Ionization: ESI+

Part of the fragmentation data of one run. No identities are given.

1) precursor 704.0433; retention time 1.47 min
[602.0203]=10, [622.0311]=5, [644.0105]=100, [645.0153]=10, [685.9765]=7

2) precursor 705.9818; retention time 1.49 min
[602.0203]=23, [622.0310]=11, [644.0098]=100, [645.0156]=19, [705.9813]=34

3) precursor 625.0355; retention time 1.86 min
[331.9551]=2, [393.9709]=2, [455.9880]=2, [475.9944]=3, [477.9899]=4, [540.0070]=12, [541.0085]=2, [558.0168]=4,
[622.0286]=100, [623.0320]=18

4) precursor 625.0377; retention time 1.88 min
[393.9706]=2, [415.9730]=2, [455.9877]=2, [475.9938]=2, [477.9894]=4, [540.0068]=11, [541.0087]=2, [558.0173]=4,
[622.0287]=100, [623.0314]=18

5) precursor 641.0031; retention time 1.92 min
[518.0118]=17, [602.0266]=100

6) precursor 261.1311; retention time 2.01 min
[100.9911]=2, [131.0007]=11, [149.0117]=6, [166.9756]=4, [261.1311]=100

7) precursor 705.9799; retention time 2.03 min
[602.0200]=22, [644.0116]=100, [645.0098]=12, [646.0203]=5, [685.9677]=6, [705.9797]=23

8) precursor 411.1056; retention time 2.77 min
[151.0405]=8, [152.0423]=6, [202.1074]=11, [217.0458]=6, [244.0378]=9, [287.0546]=37, [288.0583]=6, [333.0711]=9,
[409.1744]=8, [411.1062]=100

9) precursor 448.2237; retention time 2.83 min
[137.0564]=7, [147.0440]=53, [151.0395]=10, [177.0897]=4, [191.0650]=3, [269.1035]=6, [343.1527]=5, [353.1855]=100,
[354.1892]=19, [427.0890]=3

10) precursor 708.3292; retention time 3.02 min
[147.0446]=7, [151.0393]=79, [152.0415]=8, [396.1830]=13, [410.1960]=23, [611.2757]=7, [613.2899]=100, [614.2932]=35,
[615.2914]=8, [708.3218]=26

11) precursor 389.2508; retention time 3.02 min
[131.0493]=5, [135.0439]=6, [150.0676]=18, [151.0384]=28, [151.0751]=4, [161.0583]=5, [163.0776]=5, [178.0637]=17,
[181.0860]=4, [389.2501]=100

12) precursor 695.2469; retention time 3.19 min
[137.0593]=30, [151.0390]=100, [152.0413]=12, [193.0501]=9, [211.0590]=7, [259.0979]=16, [277.0864]=8, [309.1120]=18,
[471.1404]=9, [483.1825]=7

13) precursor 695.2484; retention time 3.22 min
[137.0597]=15, [151.0388]=100, [152.0427]=8, [211.0596]=5, [259.0981]=11, [309.1115]=9, [471.1451]=16, [472.1455]=6,
[483.1814]=6, [499.1757]=6

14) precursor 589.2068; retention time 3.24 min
[137.0596]=47, [151.0396]=100, [189.0553]=9, [199.0393]=18, [231.0654]=31, [232.0673]=8, [257.0804]=13, [297.1117]=38,
[321.1112]=13, [429.1356]=12

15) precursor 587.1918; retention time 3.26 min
[137.0595]=34, [151.0389]=100, [175.0393]=11, [199.0391]=9, [231.0648]=18, [297.1115]=16, [321.1120]=15, [339.0858]=10,
[429.1326]=10, [463.1383]=11

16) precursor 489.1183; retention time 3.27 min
[137.0575]=6, [151.0391]=20, [259.0971]=7, [281.0438]=9, [319.0623]=6, [322.0446]=14, [337.0702]=79, [338.0762]=16,
[365.0657]=100, [366.0697]=29

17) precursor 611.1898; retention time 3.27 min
[137.0587]=8, [151.0390]=9, [168.1015]=9, [275.1753]=4, [293.1839]=13, [342.1323]=5, [343.1616]=8, [411.0765]=4,
[609.1716]=28, [611.1907]=100

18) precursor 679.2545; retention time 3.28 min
[137.0594]=30, [151.0389]=100, [205.0871]=25, [307.0992]=12, [308.1046]=22, [309.1141]=19, [321.1111]=13, [339.1234]=12,
[341.1377]=11, [369.1363]=14

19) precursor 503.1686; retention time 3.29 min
[119.0489]=3, [137.0580]=3, [151.0413]=12, [152.0430]=3, [323.1313]=5, [324.0551]=3, [339.1331]=3, [503.1667]=100

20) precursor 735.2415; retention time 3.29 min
[151.0387]=10, [379.1156]=100, [380.1187]=26, [381.1190]=3, [395.1111]=13, [497.1544]=2, [587.3618]=2, [622.0336]=3,
[733.2258]=25, [735.2414]=27

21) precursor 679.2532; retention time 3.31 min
[137.0594]=20, [151.0387]=100, [152.0432]=16, [259.0962]=9, [297.1129]=7, [307.0968]=10, [321.1141]=8, [326.1168]=11,
[339.1241]=13, [498.1647]=8

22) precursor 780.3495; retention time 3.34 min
[151.0396]=6, [208.0962]=23, [209.0994]=6, [279.1721]=6, [396.1827]=6, [616.3004]=16, [617.3019]=6, [634.3117]=100,
[635.3160]=45, [636.3138]=9

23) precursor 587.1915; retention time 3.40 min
[151.0390]=100, [152.0424]=9, [195.0804]=5, [227.1053]=3, [255.1009]=21, [256.1055]=4, [283.0966]=24, [284.1006]=4,
[407.1500]=11, [408.1528]=2

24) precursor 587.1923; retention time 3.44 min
[151.0391]=100, [152.0415]=8, [195.0807]=8, [223.0764]=5, [227.1072]=5, [255.1015]=28, [283.0969]=30, [284.1024]=8,
[407.1478]=20, [558.0201]=14

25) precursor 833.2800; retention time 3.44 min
[137.0619]=4, [151.0390]=100, [152.0424]=12, [153.0531]=11, [259.0963]=7, [325.1050]=3, [339.1189]=4, [663.2228]=3,
[681.2338]=19, [682.2295]=7

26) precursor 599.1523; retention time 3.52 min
[137.0585]=3, [151.0388]=13, [251.1177]=4, [269.0887]=3, [596.1996]=4, [597.2081]=4, [599.1525]=100

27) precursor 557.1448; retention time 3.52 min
[151.0390]=100, [152.0417]=13, [281.0461]=35, [282.0481]=5, [283.0589]=8, [347.1283]=5, [433.0896]=24, [434.0913]=8,
[555.1626]=8, [557.1438]=6

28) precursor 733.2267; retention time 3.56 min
[137.0604]=5, [147.0429]=4, [151.0382]=19, [152.0435]=7, [259.0967]=3, [361.1089]=3, [705.2288]=9, [706.2400]=6,
[731.2084]=11, [733.2233]=100

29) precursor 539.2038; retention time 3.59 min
[137.0591]=18, [151.0389]=100, [175.0761]=15, [191.0708]=19, [317.1160]=12, [321.1119]=20, [333.1122]=15, [335.1268]=11,
[347.1273]=10, [349.1441]=10

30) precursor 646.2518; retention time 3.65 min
[137.0595]=19, [175.0753]=7, [187.0754]=14, [201.0908]=17, [297.1123]=100, [298.1155]=19, [321.1122]=15, [333.1128]=12,
[335.1277]=19, [347.1284]=8

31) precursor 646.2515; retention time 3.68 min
[137.0596]=18, [175.0751]=7, [187.0751]=13, [201.0913]=17, [297.1122]=100, [298.1155]=20, [299.1245]=7, [321.1125]=13,
[333.1122]=12, [335.1285]=17

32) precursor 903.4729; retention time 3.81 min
[137.0599]=2, [151.0385]=8, [274.0878]=2, [703.2522]=2, [901.4395]=1, [903.4731]=100

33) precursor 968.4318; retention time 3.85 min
[138.0556]=16, [151.0386]=10, [274.0970]=10, [396.1825]=20, [397.1832]=8, [465.2350]=8, [822.4001]=100, [823.3951]=52,
[824.4077]=13, [968.4357]=20

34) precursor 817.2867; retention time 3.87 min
[151.0387]=88, [153.0543]=100, [154.0556]=10, [339.1226]=14, [497.1590]=29, [498.1629]=13, [499.1755]=17, [500.1772]=10,
[662.2111]=16, [663.2217]=12

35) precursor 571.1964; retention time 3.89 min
[137.0598]=62, [151.0392]=100, [175.0400]=15, [199.0747]=14, [259.0973]=12, [362.1154]=29, [388.1302]=21, [389.1372]=13,
[525.1937]=15, [571.1938]=16

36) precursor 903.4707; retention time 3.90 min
[72.0823]=4, [138.0550]=5, [151.0400]=11, [557.1732]=4, [622.0328]=5, [644.0063]=3, [903.4702]=100

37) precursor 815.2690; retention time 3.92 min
[151.0390]=100, [152.0427]=17, [153.0548]=67, [325.1065]=24, [497.1591]=14, [499.1731]=12, [595.3591]=8, [663.2188]=14,
[664.2322]=12, [815.2667]=10

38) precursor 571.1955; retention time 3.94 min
[137.0607]=85, [151.0395]=100, [175.0388]=14, [199.0775]=13, [319.0959]=10, [362.1164]=23, [388.1314]=17, [525.1924]=15,
[526.1938]=12, [571.1926]=11

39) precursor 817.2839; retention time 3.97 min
[151.0390]=100, [152.0417]=13, [153.0545]=96, [311.0913]=10, [327.0860]=15, [497.1597]=15, [499.1755]=25, [662.2140]=9,
[663.2195]=11, [665.2383]=14

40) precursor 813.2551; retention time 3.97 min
[151.0391]=100, [153.0552]=62, [259.0968]=11, [311.0895]=22, [327.0856]=34, [497.1583]=25, [499.1763]=13, [662.2222]=11,
[663.2217]=13, [664.2359]=10

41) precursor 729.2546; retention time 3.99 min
[137.0596]=10, [151.0395]=100, [152.0427]=12, [163.0380]=2, [259.0996]=3, [291.1031]=2, [297.1131]=5, [375.1205]=3,
[471.1830]=3, [499.1766]=4

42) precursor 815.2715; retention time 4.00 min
[151.0388]=100, [152.0405]=17, [153.0558]=59, [301.1034]=14, [311.0880]=19, [327.0864]=15, [497.1574]=43, [498.1620]=15,
[662.2169]=24, [663.2187]=21

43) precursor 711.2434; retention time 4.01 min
[151.0390]=100, [152.0412]=10, [308.0985]=6, [339.1233]=15, [340.1293]=10, [499.1856]=6, [515.1791]=9, [708.2831]=28,
[709.2972]=23, [709.3961]=6

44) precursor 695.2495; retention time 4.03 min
[137.0596]=19, [151.0392]=100, [152.0428]=11, [233.0824]=7, [323.1288]=7, [351.1209]=7, [362.1112]=8, [499.1848]=8,
[515.1743]=9, [693.2293]=8

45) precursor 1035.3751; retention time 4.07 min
[137.0592]=26, [138.0562]=15, [151.0394]=100, [204.0901]=21, [259.0949]=14, [297.1125]=15, [309.1147]=26, [339.1243]=22,
[483.1926]=15, [499.1738]=15

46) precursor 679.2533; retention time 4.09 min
[137.0593]=53, [151.0392]=100, [259.0959]=25, [307.0988]=30, [339.1227]=50, [363.1215]=20, [509.1993]=19, [527.2094]=23,
[677.2361]=20, [679.2491]=21

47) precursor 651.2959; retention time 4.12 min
[137.0596]=67, [151.0753]=61, [175.1116]=100, [189.1279]=39, [205.1221]=77, [207.1380]=34, [311.1628]=34, [321.1125]=84,
[323.1292]=42, [437.1910]=53

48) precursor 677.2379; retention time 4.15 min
[137.0601]=23, [151.0392]=100, [265.0877]=13, [293.0817]=41, [319.0970]=20, [325.1072]=49, [326.1119]=17, [351.1234]=24,
[526.1965]=23, [677.2372]=29

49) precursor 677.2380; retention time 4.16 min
[137.0599]=42, [151.0395]=100, [293.0813]=48, [319.0963]=20, [325.1070]=63, [337.1444]=30, [364.1310]=22, [526.1993]=23,
[527.2049]=16, [677.2364]=29

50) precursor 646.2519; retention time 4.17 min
[137.0600]=36, [175.0757]=24, [187.0754]=48, [201.0910]=39, [297.1133]=100, [298.1165]=19, [317.1173]=19, [321.1134]=30,
[333.1125]=32, [335.1286]=37

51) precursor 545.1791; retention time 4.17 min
[137.0598]=6, [151.0393]=100, [152.0417]=11, [221.1180]=9, [333.1092]=14, [334.1165]=6, [363.1245]=9, [364.1292]=32,
[365.1395]=18, [545.1772]=12

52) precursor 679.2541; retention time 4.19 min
[137.0598]=83, [151.0389]=100, [153.0546]=25, [297.1127]=29, [325.1084]=26, [337.1432]=26, [351.1564]=54, [364.1309]=87,
[526.1982]=29, [527.2048]=43

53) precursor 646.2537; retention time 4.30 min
[137.0604]=30, [187.0753]=43, [201.0911]=47, [297.1127]=100, [298.1172]=17, [299.1270]=17, [321.1118]=27, [333.1120]=28,
[335.1269]=20, [347.1299]=17

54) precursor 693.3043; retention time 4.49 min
[116.9180]=6, [137.0539]=5, [151.0386]=36, [324.0871]=5, [353.1129]=5, [556.2334]=6, [691.2295]=5, [691.2788]=9,
[693.3030]=100

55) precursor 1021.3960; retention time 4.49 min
[137.0632]=15, [151.0388]=100, [152.0414]=13, [204.0854]=16, [259.0978]=22, [337.1456]=14, [339.1541]=13, [497.1633]=22,
[499.1725]=12, [869.3510]=13

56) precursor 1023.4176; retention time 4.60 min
[137.0600]=17, [151.0392]=100, [205.1242]=8, [259.0975]=7, [359.1236]=10, [363.1625]=9, [366.1363]=7, [497.1591]=23,
[871.3722]=8, [872.3690]=8

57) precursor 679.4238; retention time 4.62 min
[137.0602]=7, [151.0414]=14, [165.0569]=4, [293.0871]=3, [321.0760]=10, [339.1211]=5, [353.1009]=7, [364.1320]=4,
[527.2077]=4, [679.4231]=100

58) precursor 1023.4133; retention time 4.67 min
[137.0578]=14, [138.0550]=9, [151.0392]=100, [152.0439]=13, [168.0679]=8, [325.1438]=9, [339.1238]=9, [366.1369]=9,
[497.1648]=17, [622.0332]=8

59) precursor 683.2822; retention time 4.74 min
[151.0400]=18, [151.0738]=9, [189.1270]=9, [293.0783]=12, [311.1672]=12, [321.0774]=100, [322.0809]=15, [323.0788]=8,
[353.1010]=77, [354.1033]=9

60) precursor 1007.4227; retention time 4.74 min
[137.0591]=24, [151.0392]=100, [152.0428]=26, [175.1087]=9, [203.1090]=8, [205.1246]=20, [339.1581]=8, [377.1437]=10,
[483.1822]=52, [484.1836]=15
